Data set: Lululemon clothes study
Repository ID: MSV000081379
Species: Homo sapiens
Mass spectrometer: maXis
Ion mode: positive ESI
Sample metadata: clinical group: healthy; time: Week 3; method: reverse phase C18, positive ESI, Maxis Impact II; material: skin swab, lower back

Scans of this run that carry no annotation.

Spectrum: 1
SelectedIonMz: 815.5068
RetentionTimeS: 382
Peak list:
- 815.5066 (999);
- 333.0875 (268);
- 303.1425 (211);
- 730.4160 (175);
- 195.1232 (155);
- 312.3618 (155);
- 315.1674 (155);
- 595.3511 (155);
- 200.1034 (149);
- 597.3596 (149);
- 178.1137 (134);
- 193.1034 (134);
- 210.1279 (134);
- 243.1194 (134);
- 313.2071 (134);
- 551.3133 (134);
- 283.1744 (124);
- 311.0960 (124);
- 315.1308 (124);
- 329.0943 (124);
- 524.2788 (124);
- 287.1426 (118);
- 491.1328 (118);
- 795.4679 (118);
- 210.9544 (113);
- 406.2288 (113);
- 647.2471 (113);
- 730.9835 (113);
- 794.5110 (113);
- 799.4697 (113);
- 291.2302 (108);
- 323.2427 (108);
- 422.9832 (108);
- 629.5259 (108);
- 631.5262 (108);
- 277.1048 (103)

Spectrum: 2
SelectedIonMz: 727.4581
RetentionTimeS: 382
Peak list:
- 727.4575 (999);
- 723.4971 (155);
- 186.0866 (147);
- 641.3508 (133);
- 476.1115 (125);
- 467.2108 (118);
- 271.1436 (114);
- 725.4214 (114);
- 171.0699 (111);
- 232.1240 (107);
- 260.1088 (96);
- 261.1408 (96);
- 331.2220 (96);
- 536.3087 (96);
- 199.0147 (88);
- 244.1327 (88);
- 257.1017 (85);
- 568.3227 (85);
- 642.3584 (85);
- 679.0923 (85);
- 691.3950 (85);
- 435.3472 (81);
- 183.0996 (77);
- 216.1255 (77);
- 294.8848 (77);
- 303.1425 (77);
- 654.4564 (77);
- 724.4081 (77);
- 254.9762 (74);
- 269.2417 (74);
- 377.1933 (74);
- 377.2590 (74);
- 457.3585 (74);
- 469.3396 (74);
- 576.2644 (74);
- 163.1466 (70)

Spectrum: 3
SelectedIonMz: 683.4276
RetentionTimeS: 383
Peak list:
- 683.4324 (999);
- 597.3192 (169);
- 395.2728 (119);
- 667.4202 (119);
- 601.9686 (101);
- 624.8683 (101);
- 648.2665 (101);
- 259.1208 (97);
- 312.1650 (97);
- 331.1643 (97);
- 509.2465 (97);
- 231.1695 (93);
- 464.2392 (93);
- 518.0883 (90);
- 291.1659 (86);
- 560.1490 (86);
- 571.2943 (86);
- 281.2477 (83);
- 283.1680 (79);
- 287.1463 (79);
- 325.2906 (79);
- 353.0784 (79);
- 363.0834 (79);
- 443.3160 (79);
- 598.2171 (79);
- 639.3580 (79);
- 477.2773 (75);
- 611.3322 (75);
- 663.4252 (75);
- 243.1195 (72);
- 423.1966 (72);
- 681.4302 (72);
- 370.2256 (68);
- 563.2075 (68);
- 598.3386 (65);
- 599.3135 (65)

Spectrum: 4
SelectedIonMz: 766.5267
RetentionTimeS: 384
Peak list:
- 766.5269 (999);
- 133.0891 (383);
- 467.2026 (215);
- 762.4420 (215);
- 221.1285 (186);
- 247.2060 (180);
- 529.3817 (180);
- 561.3516 (168);
- 167.1029 (163);
- 125.0955 (157);
- 346.0895 (151);
- 356.0821 (151);
- 209.1075 (145);
- 404.2368 (145);
- 430.3137 (145);
- 749.5027 (145);
- 165.0905 (139);
- 281.2610 (139);
- 173.0868 (134);
- 292.2747 (134);
- 399.8604 (134);
- 534.4293 (134);
- 763.4100 (134);
- 255.1514 (122);
- 306.2470 (122);
- 468.2061 (122);
- 443.3579 (116);
- 609.3804 (116);
- 764.4063 (116);
- 283.2652 (110);
- 292.2373 (110);
- 627.3798 (110);
- 749.2908 (110);
- 763.4769 (110);
- 291.2253 (105);
- 356.9206 (105)

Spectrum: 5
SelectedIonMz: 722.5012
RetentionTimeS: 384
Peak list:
- 722.5046 (999);
- 133.0836 (242);
- 705.4713 (195);
- 697.2676 (181);
- 147.0777 (167);
- 249.2186 (167);
- 165.0948 (163);
- 694.2577 (153);
- 209.1161 (144);
- 117.0913 (139);
- 184.0676 (139);
- 380.2592 (139);
- 121.0439 (135);
- 177.1105 (135);
- 273.2235 (135);
- 327.2871 (135);
- 582.2850 (135);
- 211.1187 (130);
- 221.1225 (130);
- 247.2011 (130);
- 335.2174 (130);
- 347.2649 (130);
- 663.7980 (130);
- 235.1377 (125);
- 292.2419 (125);
- 191.1327 (121);
- 393.2495 (121);
- 408.2064 (121);
- 207.0936 (116);
- 270.9406 (116);
- 447.2244 (116);
- 336.2318 (112);
- 349.1639 (112);
- 386.9366 (112);
- 470.0565 (112);
- 580.3548 (112)

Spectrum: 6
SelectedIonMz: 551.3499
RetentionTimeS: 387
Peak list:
- 340.1954 (999);
- 107.0857 (916);
- 467.1909 (916);
- 475.3490 (916);
- 431.3275 (888);
- 473.3059 (805);
- 499.9920 (805);
- 544.3096 (805);
- 127.0412 (777);
- 365.1249 (777);
- 364.0450 (749);
- 111.0432 (722);
- 156.9298 (722);
- 345.2499 (722);
- 279.1051 (694);
- 296.2485 (666);
- 327.2556 (666);
- 451.3668 (666);
- 507.2858 (666);
- 548.3966 (666);
- 277.1522 (638);
- 549.3403 (638);
- 207.0512 (611);
- 249.1753 (583);
- 473.3484 (583);
- 234.9246 (555);
- 357.1850 (555);
- 452.1705 (555);
- 536.9980 (555);
- 263.0730 (527);
- 306.2652 (527);
- 465.2258 (527);
- 526.7882 (527);
- 549.4184 (527);
- 327.2303 (500);
- 343.2214 (500)

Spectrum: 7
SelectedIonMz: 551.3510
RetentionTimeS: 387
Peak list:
- 551.3551 (999);
- 473.3501 (237);
- 425.2361 (216);
- 468.3886 (201);
- 501.2083 (201);
- 472.1843 (190);
- 211.0534 (170);
- 249.1564 (160);
- 448.4093 (160);
- 487.7508 (155);
- 261.1127 (139);
- 341.2688 (139);
- 535.3379 (139);
- 111.1188 (134);
- 215.1320 (129);
- 225.1151 (129);
- 348.1793 (129);
- 361.2386 (129);
- 371.1544 (129);
- 451.3450 (129);
- 224.1033 (124);
- 469.3930 (124);
- 474.3635 (124);
- 537.3533 (124);
- 202.0951 (118);
- 436.7501 (118);
- 441.5033 (118);
- 474.2464 (118);
- 133.0820 (113);
- 237.1059 (113);
- 283.2659 (113);
- 298.3430 (113);
- 304.1533 (113);
- 397.2135 (113);
- 452.3644 (113);
- 412.9043 (108)

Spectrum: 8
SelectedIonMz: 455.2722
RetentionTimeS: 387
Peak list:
- 320.1042 (999);
- 411.0691 (710);
- 451.4465 (710);
- 175.0815 (683);
- 275.1070 (683);
- 412.2206 (683);
- 157.0994 (657);
- 315.1814 (657);
- 419.1515 (657);
- 191.1029 (631);
- 216.9292 (631);
- 382.2783 (631);
- 207.0511 (578);
- 435.1575 (552);
- 390.9594 (500);
- 453.3052 (447);
- 266.8657 (421);
- 311.1216 (421);
- 422.8208 (421);
- 451.3450 (394);
- 451.1165 (368);
- 411.2872 (342);
- 435.2780 (342);
- 439.1422 (342);
- 439.3468 (316);
- 450.0809 (316);
- 395.2751 (289)

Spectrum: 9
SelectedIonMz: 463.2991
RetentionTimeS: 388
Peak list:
- 463.3048 (999);
- 111.1188 (250);
- 445.2227 (227);
- 246.0166 (193);
- 461.3098 (170);
- 126.0688 (165);
- 242.9588 (165);
- 355.0840 (165);
- 198.9480 (159);
- 207.1228 (159);
- 288.9789 (153);
- 131.0794 (148);
- 312.8029 (148);
- 133.0889 (136);
- 346.2089 (119);
- 375.0742 (119);
- 402.1304 (119);
- 223.1593 (114);
- 361.1969 (114);
- 385.2974 (114);
- 337.1677 (102);
- 386.0410 (102);
- 424.1855 (102);
- 316.2500 (97);
- 307.2627 (91);
- 312.0320 (91);
- 333.1868 (91);
- 427.2878 (91);
- 262.0822 (85);
- 209.1944 (79);
- 333.1032 (79);
- 440.1653 (68);
- 385.7163 (51)

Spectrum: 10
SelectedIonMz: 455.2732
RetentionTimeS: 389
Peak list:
- 455.2765 (999);
- 315.1748 (140);
- 85.1032 (101);
- 135.1203 (95);
- 165.0908 (95);
- 133.1024 (92);
- 111.0808 (89);
- 177.1081 (86);
- 452.3643 (86);
- 437.1780 (83);
- 109.1000 (80);
- 339.2294 (80);
- 453.7716 (74);
- 242.2821 (68);
- 439.3584 (68);
- 389.2201 (65);
- 421.3266 (65);
- 303.1151 (62);
- 453.1906 (62);
- 168.1137 (59);
- 327.1972 (59);
- 439.1289 (59);
- 453.2924 (59);
- 430.1652 (56);
- 441.2963 (56);
- 453.0253 (42);
- 453.5087 (42);
- 423.3074 (33);
- 449.9406 (33);
- 443.0185 (30)

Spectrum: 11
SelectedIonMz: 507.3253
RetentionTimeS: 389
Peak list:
- 507.3299 (999);
- 429.3088 (266);
- 89.0623 (230);
- 371.1690 (230);
- 308.3032 (224);
- 391.1949 (206);
- 127.1464 (182);
- 403.0647 (176);
- 133.0978 (170);
- 367.2544 (170);
- 372.2440 (164);
- 429.8802 (164);
- 285.2497 (157);
- 181.1272 (151);
- 358.1069 (151);
- 128.1476 (145);
- 219.1342 (145);
- 235.1317 (145);
- 348.1638 (145);
- 484.2114 (145);
- 414.3048 (139);
- 489.3521 (127);
- 250.9982 (121);
- 416.2000 (121);
- 335.0353 (115);
- 407.3380 (115);
- 505.2991 (115);
- 227.1240 (109);
- 498.2114 (109);
- 346.8904 (97);
- 372.1518 (97);
- 376.0151 (97);
- 492.2993 (97);
- 505.0445 (97);
- 145.0513 (91);
- 385.1448 (91)

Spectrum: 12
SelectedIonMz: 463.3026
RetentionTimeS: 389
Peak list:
- 463.3004 (999);
- 240.1017 (376);
- 208.1497 (312);
- 281.0475 (302);
- 235.1592 (293);
- 233.0628 (284);
- 209.1162 (275);
- 417.1390 (247);
- 254.9575 (238);
- 133.0679 (229);
- 275.1825 (229);
- 371.0117 (229);
- 461.2900 (229);
- 269.9713 (220);
- 327.1648 (220);
- 446.2183 (202);
- 371.3109 (192);
- 381.0831 (192);
- 407.2536 (192);
- 445.2303 (192);
- 355.0271 (183);
- 460.3409 (183);
- 327.1288 (174);
- 342.1848 (174);
- 439.1456 (174);
- 235.1042 (165);
- 262.1043 (165);
- 133.0886 (156);
- 260.7584 (156);
- 385.3011 (156);
- 386.0403 (156);
- 341.2166 (147);
- 443.1946 (147);
- 355.1209 (128);
- 371.2112 (128);
- 460.2897 (101)

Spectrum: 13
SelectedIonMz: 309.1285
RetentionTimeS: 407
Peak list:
- 309.1280 (999);
- 275.0046 (199);
- 265.1312 (149);
- 223.1325 (145);
- 291.2345 (127);
- 95.0875 (122);
- 218.8664 (41)

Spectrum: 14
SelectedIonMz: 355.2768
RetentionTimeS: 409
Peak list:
- 355.2808 (999);
- 173.0978 (159);
- 328.8934 (149);
- 338.0503 (138);
- 284.9310 (118);
- 323.1617 (118);
- 142.9368 (108);
- 331.2995 (97);
- 342.8159 (97);
- 323.9247 (77);
- 335.8168 (77);
- 353.1506 (61);
- 327.7567 (31)

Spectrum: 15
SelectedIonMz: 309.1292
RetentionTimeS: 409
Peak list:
- 309.1327 (999);
- 273.1816 (284);
- 176.0791 (258);
- 273.1092 (164);
- 307.2769 (138);
- 276.7712 (95);
- 306.3700 (86)

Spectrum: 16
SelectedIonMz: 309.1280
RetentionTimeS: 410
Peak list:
- 309.1298 (999);
- 298.8660 (213);
- 153.0916 (172);
- 238.8816 (151);
- 90.0602 (125);
- 307.2172 (114);
- 160.9845 (104);
- 180.9185 (99);
- 283.0647 (99);
- 278.8621 (42)

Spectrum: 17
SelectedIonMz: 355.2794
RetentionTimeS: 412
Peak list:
- 355.2809 (999);
- 251.1213 (207);
- 337.2348 (197);
- 161.0930 (191);
- 332.3035 (126);
- 276.2904 (120);
- 353.1535 (109);
- 178.9575 (104);
- 339.1781 (98);
- 247.1107 (82);
- 261.2282 (76);
- 332.2164 (33)

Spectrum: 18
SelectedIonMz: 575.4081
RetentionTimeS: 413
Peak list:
- 575.4122 (999);
- 572.4700 (211);
- 112.0505 (139);
- 323.1429 (121);
- 221.1375 (116);
- 393.2182 (116);
- 419.2201 (116);
- 209.1191 (103);
- 541.2881 (90);
- 311.6904 (85);
- 492.0166 (85);
- 278.1438 (81);
- 283.0777 (76);
- 221.0754 (72);
- 573.4028 (72);
- 395.3694 (67);
- 531.4826 (63);
- 489.0967 (58);
- 561.0689 (58);
- 268.8697 (54)

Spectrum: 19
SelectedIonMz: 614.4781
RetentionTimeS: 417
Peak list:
- 614.4757 (999);
- 597.4561 (521);
- 415.2415 (414);
- 371.2263 (371);
- 146.0940 (307);
- 133.0847 (300);
- 345.0233 (278);
- 158.1141 (257);
- 111.1143 (243);
- 221.1388 (228);
- 177.1194 (221);
- 161.1131 (214);
- 168.0774 (200);
- 535.6914 (200);
- 547.0342 (200);
- 327.1953 (193);
- 283.1674 (185);
- 484.6889 (185);
- 372.2246 (178);
- 89.0687 (171);
- 410.3497 (171);
- 511.3203 (171);
- 141.1705 (164);
- 611.4258 (164);
- 315.2938 (157);
- 287.1395 (150);
- 377.3252 (150);
- 478.8143 (150);
- 531.3979 (150);
- 118.0912 (143);
- 200.9468 (143);
- 309.1779 (143);
- 481.2402 (143);
- 593.4241 (143);
- 359.3118 (136);
- 598.4857 (136)

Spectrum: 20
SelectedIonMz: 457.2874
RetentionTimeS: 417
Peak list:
- 457.2932 (999);
- 398.6944 (148);
- 111.1143 (124);
- 227.1690 (120);
- 419.4971 (120);
- 185.1182 (97);
- 441.3683 (97);
- 359.7177 (86);
- 419.2239 (78);
- 237.9433 (70);
- 169.0289 (62);
- 403.3324 (62);
- 416.0088 (62);
- 449.3027 (43);
- 178.9974 (23);
- 218.7746 (23);
- 303.0352 (23)

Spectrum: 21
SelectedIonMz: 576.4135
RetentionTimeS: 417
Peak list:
- 576.4175 (999);
- 412.6646 (125);
- 376.0265 (111);
- 574.2827 (108);
- 403.9485 (105);
- 557.4610 (98);
- 525.5032 (95);
- 573.4669 (88);
- 311.1560 (84);
- 315.7642 (84);
- 556.0983 (81);
- 574.8824 (74);
- 397.3515 (68);
- 529.2900 (64);
- 320.2602 (57);
- 370.3521 (57);
- 351.1688 (54);
- 415.4282 (54);
- 509.3993 (54);
- 568.6176 (54);
- 572.9043 (54);
- 480.1443 (47);
- 570.8137 (47);
- 571.1801 (47);
- 513.3622 (44);
- 574.1014 (44);
- 572.0133 (41);
- 243.1103 (37);
- 568.7363 (34);
- 570.0479 (30)

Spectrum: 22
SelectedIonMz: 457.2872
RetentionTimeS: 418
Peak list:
- 451.7552 (999);
- 309.1329 (852);
- 335.1925 (852);
- 181.0390 (822);
- 341.2649 (822);
- 96.9236 (793);
- 353.2325 (793);
- 193.1260 (764);
- 416.1842 (764);
- 149.1380 (705);
- 363.2358 (675);
- 285.0617 (617);
- 231.1335 (587);
- 317.0188 (558);
- 437.2744 (558);
- 455.0458 (411);
- 439.2087 (382);
- 415.4289 (176);
- 453.7044 (176)

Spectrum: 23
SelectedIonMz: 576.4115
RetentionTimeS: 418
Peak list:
- 576.4130 (999);
- 412.1153 (86);
- 105.0674 (75);
- 311.2971 (75);
- 539.4139 (65);
- 244.8434 (62);
- 473.0196 (62);
- 573.3903 (62);
- 574.8448 (62);
- 540.9969 (57);
- 397.3443 (55);
- 502.6670 (55);
- 567.6313 (55);
- 263.9003 (49);
- 324.0138 (49);
- 558.9724 (49);
- 287.1738 (47);
- 510.0161 (47);
- 337.0911 (44);
- 265.1538 (39);
- 416.3549 (39);
- 417.0948 (39);
- 426.9748 (39);
- 453.8019 (39);
- 570.2106 (36);
- 395.1521 (34);
- 444.6638 (31);
- 574.2885 (31);
- 569.2979 (29);
- 531.3134 (23)

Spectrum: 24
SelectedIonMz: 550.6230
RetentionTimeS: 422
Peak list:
- 550.6266 (999);
- 510.0114 (240);
- 133.0910 (205);
- 311.2794 (205);
- 117.0915 (198);
- 537.4866 (198);
- 176.1264 (192);
- 427.2133 (185);
- 311.2513 (178);
- 527.7936 (178);
- 158.9593 (171);
- 405.0425 (171);
- 298.3360 (157);
- 444.1220 (157);
- 548.3446 (157);
- 513.7781 (130);
- 277.0391 (103);
- 296.1487 (103);
- 506.8905 (103);
- 511.4966 (55)

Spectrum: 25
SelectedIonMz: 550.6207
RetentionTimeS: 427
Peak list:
- 550.6289 (999);
- 537.5017 (157);
- 548.8589 (157);
- 299.0317 (153);
- 342.8640 (122);
- 117.9272 (118);
- 175.1318 (113);
- 230.8071 (109);
- 511.0925 (109);
- 533.3774 (109);
- 147.9975 (105);
- 165.1246 (105);
- 223.1417 (105);
- 255.0951 (100);
- 403.3258 (96);
- 437.2252 (83);
- 548.3552 (83);
- 411.3725 (79);
- 298.3462 (74);
- 519.0652 (74);
- 469.7474 (70);
- 474.2990 (70);
- 282.8239 (65);
- 547.3437 (65);
- 421.1889 (57);
- 102.0641 (52);
- 443.4518 (44)

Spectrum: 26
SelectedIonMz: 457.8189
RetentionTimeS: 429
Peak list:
- 177.1090 (999);
- 285.2759 (768);
- 133.0857 (743);
- 449.8138 (564);
- 351.1876 (512);
- 166.1005 (461);
- 450.2870 (423);
- 135.1018 (410);
- 352.2408 (410);
- 181.0870 (384);
- 289.1590 (384);
- 449.3021 (384);
- 377.2231 (372);
- 454.7733 (372);
- 112.1116 (359);
- 89.0591 (333);
- 134.0875 (333);
- 333.1894 (333);
- 417.3952 (333);
- 455.3076 (333);
- 352.2072 (320);
- 308.2298 (307);
- 316.1786 (307);
- 378.3279 (307);
- 219.9368 (295);
- 334.1829 (295);
- 155.1806 (282);
- 287.2881 (282);
- 303.1429 (282);
- 425.8145 (282)

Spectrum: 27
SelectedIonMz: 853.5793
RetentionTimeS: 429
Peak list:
- 853.5818 (999);
- 849.6586 (95);
- 89.0631 (79);
- 436.3289 (76);
- 617.1268 (76);
- 177.1107 (74);
- 370.3560 (74);
- 125.1335 (71);
- 471.2515 (66);
- 321.1341 (63);
- 245.0113 (60);
- 311.2967 (55);
- 661.5887 (55);
- 739.4514 (55);
- 812.4799 (55);
- 181.1246 (53);
- 309.2025 (53);
- 551.3047 (53);
- 655.9662 (53);
- 847.5853 (53);
- 378.1730 (50);
- 543.9415 (50);
- 808.5056 (47);
- 814.7918 (47);
- 850.5390 (47);
- 471.2059 (42);
- 833.6127 (39);
- 526.0103 (37);
- 615.0903 (37);
- 651.1296 (37);
- 675.9727 (37);
- 741.4565 (37);
- 754.9930 (37);
- 849.7493 (37);
- 805.5185 (34);
- 808.0130 (34)

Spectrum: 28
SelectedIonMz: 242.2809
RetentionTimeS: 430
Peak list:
- 242.2799 (999);
- 184.8962 (245);
- 224.1595 (209);
- 208.8629 (182)

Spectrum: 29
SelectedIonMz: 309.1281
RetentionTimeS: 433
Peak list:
- 309.1307 (999);
- 254.8240 (164);
- 292.2307 (133);
- 204.8901 (114);
- 168.8685 (107);
- 91.9809 (82)

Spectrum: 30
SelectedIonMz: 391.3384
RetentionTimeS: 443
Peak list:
- 391.3347 (999);
- 195.1223 (405);
- 89.0623 (362);
- 133.0842 (276);
- 196.1322 (267);
- 177.1119 (250);
- 329.3049 (241);
- 195.0794 (215);
- 356.8010 (215);
- 290.8744 (207);
- 295.2586 (198);
- 279.1815 (155)

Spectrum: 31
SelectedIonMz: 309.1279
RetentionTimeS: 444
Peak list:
- 309.1325 (999);
- 133.0681 (179);
- 293.1033 (127);
- 288.0790 (115);
- 274.8263 (110);
- 258.8617 (98)

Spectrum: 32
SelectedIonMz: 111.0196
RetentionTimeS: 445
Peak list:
- 97.0111 (999);
- 80.9948 (562);
- 83.9972 (546)

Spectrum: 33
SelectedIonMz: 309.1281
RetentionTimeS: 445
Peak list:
- 309.1312 (999);
- 173.0188 (195);
- 155.9729 (189);
- 307.0806 (176);
- 231.1938 (163);
- 259.8812 (163);
- 239.2384 (145);
- 289.8524 (107)

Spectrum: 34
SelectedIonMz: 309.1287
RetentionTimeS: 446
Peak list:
- 309.1314 (999);
- 126.1244 (135);
- 255.8803 (130);
- 250.1185 (125);
- 166.0953 (120);
- 258.8579 (120);
- 291.1930 (120);
- 286.8932 (110);
- 237.1145 (100);
- 301.1004 (80)

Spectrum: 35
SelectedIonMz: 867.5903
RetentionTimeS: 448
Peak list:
- 867.6007 (999);
- 863.6500 (195);
- 158.0917 (120);
- 395.2111 (94);
- 117.0893 (84);
- 546.5085 (81);
- 559.3014 (78);
- 864.6415 (75);
- 305.8674 (71);
- 865.9294 (71);
- 710.7580 (65);
- 865.5720 (65);
- 221.0339 (62);
- 310.1874 (62);
- 503.2292 (58);
- 848.9138 (58);
- 505.7251 (55);
- 834.8842 (55);
- 389.0905 (52);
- 596.9858 (49);
- 766.5447 (49);
- 847.6088 (49);
- 729.6340 (45);
- 768.5530 (45);
- 865.3553 (45);
- 865.6599 (45);
- 670.1760 (42);
- 767.5927 (42);
- 651.3890 (36);
- 860.6750 (32);
- 862.6976 (32);
- 179.1121 (26);
- 852.4337 (26)

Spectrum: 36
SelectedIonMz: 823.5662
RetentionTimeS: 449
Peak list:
- 823.5741 (999);
- 722.5142 (110);
- 819.6470 (104);
- 578.7596 (95);
- 171.1121 (89);
- 605.3852 (89);
- 720.4280 (89);
- 820.6242 (89);
- 821.9087 (89);
- 481.0316 (74);
- 647.4619 (74);
- 819.6128 (74);
- 723.5209 (70);
- 743.5470 (70);
- 592.2132 (64);
- 608.1077 (64);
- 767.8972 (64);
- 618.2614 (61);
- 484.3787 (58);
- 204.1129 (55);
- 705.5126 (55);
- 341.0370 (52);
- 373.2136 (52);
- 710.9024 (49);
- 811.3237 (49);
- 821.4863 (49);
- 579.3298 (46);
- 783.5829 (46);
- 515.2557 (43);
- 759.2686 (43);
- 819.6249 (43);
- 802.6456 (40);
- 819.7863 (40);
- 603.9749 (37);
- 819.5012 (37);
- 822.0400 (37)

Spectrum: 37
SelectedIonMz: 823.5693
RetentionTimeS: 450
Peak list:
- 823.5787 (999);
- 819.6184 (81);
- 89.0615 (48);
- 556.5886 (41);
- 160.9115 (40);
- 508.2060 (40);
- 821.6412 (40);
- 345.3204 (38);
- 449.1311 (38);
- 781.5670 (38);
- 722.5025 (37);
- 493.3395 (35);
- 689.9978 (35);
- 579.3640 (34);
- 199.1448 (33);
- 705.4816 (33);
- 787.1946 (33);
- 311.1394 (31);
- 809.4084 (31);
- 140.0681 (30);
- 185.8973 (28);
- 285.2437 (28);
- 330.2129 (28);
- 339.1826 (28);
- 703.4941 (28);
- 806.8325 (28);
- 821.9952 (28);
- 822.0408 (28);
- 507.9815 (27);
- 820.6234 (27);
- 271.0168 (26);
- 398.8030 (23);
- 441.9557 (23);
- 803.6227 (23);
- 721.4946 (21);
- 811.1657 (21)

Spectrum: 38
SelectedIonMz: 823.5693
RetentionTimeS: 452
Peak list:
- 823.5771 (999);
- 350.6996 (110);
- 814.7651 (99);
- 89.0802 (91);
- 277.1024 (91);
- 283.2626 (80);
- 485.3041 (80);
- 136.0830 (77);
- 289.9955 (77);
- 316.1721 (73);
- 403.8295 (73);
- 744.5630 (73);
- 205.9837 (70);
- 359.1561 (70);
- 819.6260 (70);
- 513.3771 (66);
- 723.4997 (66);
- 703.4881 (62);
- 735.5375 (59);
- 820.6306 (59);
- 651.9393 (55);
- 677.1603 (55);
- 734.3767 (51);
- 101.0946 (48);
- 523.3246 (48);
- 779.5246 (44)

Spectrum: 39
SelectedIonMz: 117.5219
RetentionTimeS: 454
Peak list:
- 106.5217 (999)

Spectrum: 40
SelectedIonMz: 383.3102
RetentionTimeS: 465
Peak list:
- 383.3069 (999);
- 338.3389 (307);
- 149.1306 (189);
- 338.3791 (176);
- 336.2796 (144);
- 163.1494 (137);
- 303.3233 (137);
- 367.3385 (118);
- 339.3542 (104);
- 321.3127 (98);
- 220.0905 (91);
- 381.6705 (85);
- 381.7289 (85);
- 324.3362 (78)
